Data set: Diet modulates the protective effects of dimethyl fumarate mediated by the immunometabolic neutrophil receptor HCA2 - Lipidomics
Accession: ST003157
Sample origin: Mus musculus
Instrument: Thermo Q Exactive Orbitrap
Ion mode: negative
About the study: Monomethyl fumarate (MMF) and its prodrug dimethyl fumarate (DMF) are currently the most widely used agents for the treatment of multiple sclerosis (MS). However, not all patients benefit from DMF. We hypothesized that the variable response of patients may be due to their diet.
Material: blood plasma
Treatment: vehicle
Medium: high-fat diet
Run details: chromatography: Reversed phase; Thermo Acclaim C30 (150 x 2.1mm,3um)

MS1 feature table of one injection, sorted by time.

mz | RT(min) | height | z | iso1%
888.633 | 12.38 | 7.0e4 | - | -
1984.172 | 12.38 | 5.6e4 | - | -
1481.393 | 12.44 | 8.0e5 | 1 | 54
954.510 | 12.44 | 7.9e5 | 1 | 50
980.585 | 12.44 | 7.9e5 | 1 | 55
1616.865 | 12.44 | 6.5e5 | 1 | 98
780.594 | 12.44 | 5.5e5 | 1 | 62
1549.381 | 12.44 | 3.5e5 | 1 | 55
1022.498 | 12.44 | 3.4e5 | 1 | 56
870.670 | 12.44 | 3.0e5 | - | -
2280.493 | 12.44 | 3.0e5 | 1 | 120
1588.168 | 12.44 | 2.7e5 | 1 | 87
1514.885 | 12.44 | 2.7e5 | 2 | 172
2318.505 | 12.44 | 2.5e5 | 1 | 114
764.528 | 12.44 | 2.3e5 | - | -
824.665 | 12.44 | 2.3e5 | - | -
896.476 | 12.44 | 2.1e5 | - | -
1682.237 | 12.44 | 2.1e5 | 1 | 74
982.693 | 12.44 | 2.0e5 | 1 | 74
835.525 | 12.44 | 2.0e5 | - | -
1618.143 | 12.44 | 2.0e5 | 1 | 93
808.506 | 12.44 | 1.9e5 | 1 | 42
1656.148 | 12.44 | 1.9e5 | 1 | 86
1090.484 | 12.44 | 1.8e5 | 1 | 53
2277.498 | 12.44 | 1.6e5 | 1 | 61
1750.225 | 12.44 | 1.6e5 | 1 | 86
896.641 | 12.44 | 1.5e5 | - | -
870.549 | 12.44 | 1.5e5 | 1 | 52
1562.896 | 12.44 | 1.4e5 | 1 | 73
1686.133 | 12.44 | 1.4e5 | 1 | 93
1482.090 | 12.44 | 1.4e5 | - | -
862.559 | 12.44 | 1.4e5 | - | -
872.597 | 12.44 | 1.3e5 | - | -
1162.753 | 12.44 | 1.2e5 | 2 | 107
1645.225 | 12.44 | 1.2e5 | - | -
1546.159 | 12.44 | 1.2e5 | 1 | 116
1724.139 | 12.44 | 1.2e5 | 1 | 99
2348.479 | 12.44 | 1.1e5 | 1 | 149
378.154 | 12.44 | 1.1e5 | - | -
1582.875 | 12.44 | 1.1e5 | 2 | 205
2386.494 | 12.44 | 1.1e5 | 1 | 160
1721.254 | 12.44 | 1.0e5 | - | -
1818.215 | 12.44 | 9.7e4 | 1 | 117
1158.471 | 12.44 | 9.6e4 | - | -
370.225 | 12.44 | 9.4e4 | - | -
1754.121 | 12.44 | 9.0e4 | - | -
1882.193 | 12.44 | 8.9e4 | - | -
1640.226 | 12.44 | 8.7e4 | 1 | 96
876.494 | 12.44 | 8.6e4 | - | -
315.042 | 12.44 | 8.2e4 | - | -
898.921 | 12.44 | 8.2e4 | - | -
2416.461 | 12.44 | 7.7e4 | 1 | 117
1792.126 | 12.44 | 7.4e4 | - | -
964.466 | 12.44 | 7.4e4 | - | -
1780.200 | 12.44 | 7.2e4 | 1 | 88
964.629 | 12.44 | 7.1e4 | - | -
926.653 | 12.44 | 6.8e4 | - | -
1903.161 | 12.44 | 6.5e4 | - | -
1955.190 | 12.44 | 6.4e4 | - | -
2267.473 | 12.44 | 6.4e4 | - | -
1861.127 | 12.44 | 6.4e4 | - | -
994.600 | 12.44 | 6.1e4 | - | -
459.328 | 12.44 | 6.1e4 | - | -
933.418 | 12.44 | 5.6e4 | - | -
903.512 | 12.44 | 4.9e4 | - | -
1018.601 | 12.49 | 7.8e5 | 1 | 62
1048.573 | 12.49 | 4.4e5 | 1 | 58
1086.588 | 12.49 | 4.2e5 | 1 | 61
1464.897 | 12.49 | 3.3e5 | 1 | 92
780.557 | 12.49 | 2.8e5 | - | -
1116.560 | 12.49 | 2.6e5 | - | -
1684.856 | 12.49 | 2.3e5 | 1 | 96
1044.576 | 12.49 | 2.1e5 | - | -
1185.552 | 12.49 | 9.0e4 | - | -
676.532 | 12.49 | 8.9e4 | - | -
940.586 | 12.49 | 7.8e4 | - | -
1753.850 | 12.49 | 6.6e4 | - | -
1008.572 | 12.49 | 6.6e4 | - | -
1886.196 | 12.49 | 6.3e4 | 1 | 123
1076.564 | 12.49 | 5.1e4 | - | -
609.342 | 12.49 | 4.6e4 | - | -
702.547 | 12.55 | 2.9e5 | 1 | 46
1154.577 | 12.55 | 2.8e5 | 1 | 53
1222.563 | 12.55 | 1.5e5 | 1 | 68
1290.552 | 12.55 | 9.8e4 | 1 | 59
1320.525 | 12.55 | 6.0e4 | - | -
1253.542 | 12.55 | 6.0e4 | - | -
1033.611 | 12.59 | 2.0e5 | - | -
892.647 | 12.64 | 7.6e5 | 1 | 55
897.635 | 12.64 | 6.1e5 | 1 | 54
769.625 | 12.64 | 5.9e5 | - | -
770.623 | 12.64 | 5.3e5 | 1 | 44
965.623 | 12.64 | 3.0e5 | 1 | 54
501.433 | 12.64 | 2.2e5 | - | -
1468.886 | 12.64 | 1.3e5 | - | -
1604.870 | 12.64 | 1.2e5 | - | -
1502.881 | 12.64 | 9.7e4 | - | -
960.634 | 12.64 | 8.8e4 | - | -
2292.485 | 12.64 | 6.5e4 | 1 | 147
1523.366 | 12.69 | 6.8e5 | 1 | 54
1488.871 | 12.69 | 5.0e5 | 2 | 194
1557.361 | 12.69 | 3.9e5 | - | -
1658.840 | 12.69 | 3.8e5 | 1 | 92
1557.860 | 12.69 | 3.4e5 | - | -
343.995 | 12.69 | 3.4e5 | - | -
1496.884 | 12.69 | 3.0e5 | 1 | 88
906.625 | 12.69 | 2.6e5 | 1 | 53
1277.812 | 12.69 | 2.6e5 | 1 | 75
1373.853 | 12.69 | 2.3e5 | 1 | 69
1536.880 | 12.69 | 2.3e5 | 1 | 70
879.608 | 12.69 | 2.2e5 | - | -
714.511 | 12.69 | 1.5e5 | - | -
1836.169 | 12.69 | 1.5e5 | - | -
363.721 | 12.69 | 1.3e5 | - | -
1849.185 | 12.69 | 1.1e5 | - | -
363.972 | 12.69 | 1.1e5 | - | -
1917.171 | 12.69 | 9.8e4 | - | -
1455.729 | 12.69 | 9.2e4 | 3 | 190
904.570 | 12.69 | 8.8e4 | - | -
339.200 | 12.69 | 7.6e4 | - | -
836.582 | 12.73 | 7.7e5 | 1 | 50
743.608 | 12.73 | 6.8e5 | 1 | 49
778.578 | 12.73 | 5.7e5 | 1 | 52
871.619 | 12.73 | 5.7e5 | 1 | 42
1010.556 | 12.73 | 5.3e5 | 1 | 57
293.176 | 12.73 | 4.1e5 | 1 | 17
2216.459 | 12.73 | 3.9e5 | 1 | 117
1078.545 | 12.73 | 3.3e5 | 1 | 62
939.605 | 12.73 | 2.1e5 | - | -
1569.192 | 12.73 | 1.7e5 | - | -
1146.532 | 12.73 | 1.3e5 | 1 | 77
820.613 | 12.73 | 1.3e5 | - | -
1007.597 | 12.73 | 1.2e5 | - | -
1214.521 | 12.73 | 1.1e5 | - | -
311.169 | 12.73 | 7.9e4 | - | -
794.533 | 12.79 | 7.0e5 | 1 | 49
1438.881 | 12.79 | 4.3e5 | 1 | 82
864.612 | 12.79 | 3.7e5 | 1 | 55
862.520 | 12.79 | 2.5e5 | - | -
756.593 | 12.79 | 2.2e5 | - | -
740.527 | 12.79 | 1.8e5 | - | -
2310.462 | 12.79 | 1.5e5 | 1 | 133
2378.444 | 12.79 | 9.2e4 | 1 | 134
1884.158 | 12.79 | 9.2e4 | - | -
760.588 | 12.79 | 9.0e4 | - | -
885.602 | 12.79 | 7.8e4 | - | -
1594.199 | 12.85 | 7.8e5 | 1 | 98
1540.168 | 12.85 | 6.7e5 | 1 | 92
2242.474 | 12.85 | 4.9e5 | 1 | 112
1662.185 | 12.85 | 4.8e5 | 1 | 81
361.164 | 12.85 | 4.6e5 | 1 | 23
888.535 | 12.85 | 3.9e5 | - | -
1608.150 | 12.85 | 3.8e5 | 1 | 83
756.556 | 12.85 | 3.2e5 | - | -
1730.174 | 12.85 | 3.2e5 | 1 | 87
832.675 | 12.85 | 2.9e5 | - | -
1143.745 | 12.85 | 2.3e5 | 2 | 115
1799.165 | 12.85 | 2.1e5 | - | -
956.523 | 12.85 | 1.9e5 | - | -
1591.242 | 12.85 | 1.9e5 | 1 | 73
1659.227 | 12.85 | 1.3e5 | 1 | 84
1046.526 | 12.85 | 1.2e5 | - | -
1027.548 | 12.85 | 1.0e5 | - | -
1114.514 | 12.85 | 7.5e4 | - | -
946.586 | 12.85 | 7.4e4 | - | -
822.581 | 12.90 | 6.1e5 | 1 | 56
876.635 | 12.90 | 4.9e5 | 1 | 42
847.626 | 12.90 | 4.9e5 | 1 | 42
849.595 | 12.90 | 3.3e5 | 1 | 39
2407.810 | 12.90 | 2.8e5 | 1 | 156
2543.785 | 12.90 | 2.8e5 | 1 | 111
2475.803 | 12.90 | 2.7e5 | 1 | 170
1486.903 | 12.90 | 2.5e5 | - | -
1617.256 | 12.90 | 2.2e5 | 1 | 74
2680.755 | 12.90 | 2.2e5 | 1 | 59
1676.138 | 12.90 | 2.1e5 | - | -
773.534 | 12.90 | 1.8e5 | - | -
978.543 | 12.90 | 1.6e5 | 1 | 53
1678.162 | 12.90 | 1.6e5 | 1 | 86
962.567 | 12.90 | 1.6e5 | - | -
917.587 | 12.90 | 1.6e5 | 1 | 65
1633.227 | 12.90 | 1.5e5 | - | -
1746.150 | 12.90 | 1.4e5 | 1 | 101
1131.602 | 12.90 | 1.2e5 | - | -
1685.240 | 12.90 | 1.1e5 | 1 | 103
944.621 | 12.90 | 9.2e4 | - | -
1783.220 | 12.90 | 8.5e4 | - | -
1824.175 | 12.96 | 6.7e5 | 1 | 110
1666.325 | 12.96 | 3.9e5 | 1 | 110
914.613 | 12.96 | 3.7e5 | 1 | 61
870.622 | 12.96 | 3.4e5 | - | -
890.569 | 12.96 | 3.0e5 | 1 | 44
869.677 | 12.96 | 2.9e5 | 1 | 77
2635.824 | 12.96 | 2.8e5 | 1 | 75
2498.851 | 12.96 | 2.7e5 | 1 | 152
1251.793 | 12.96 | 2.7e5 | 1 | 69
2430.867 | 12.96 | 2.6e5 | 1 | 170
2566.837 | 12.96 | 2.3e5 | 1 | 148
937.663 | 12.96 | 1.7e5 | 1 | 70
2611.771 | 12.96 | 1.7e5 | 1 | 153
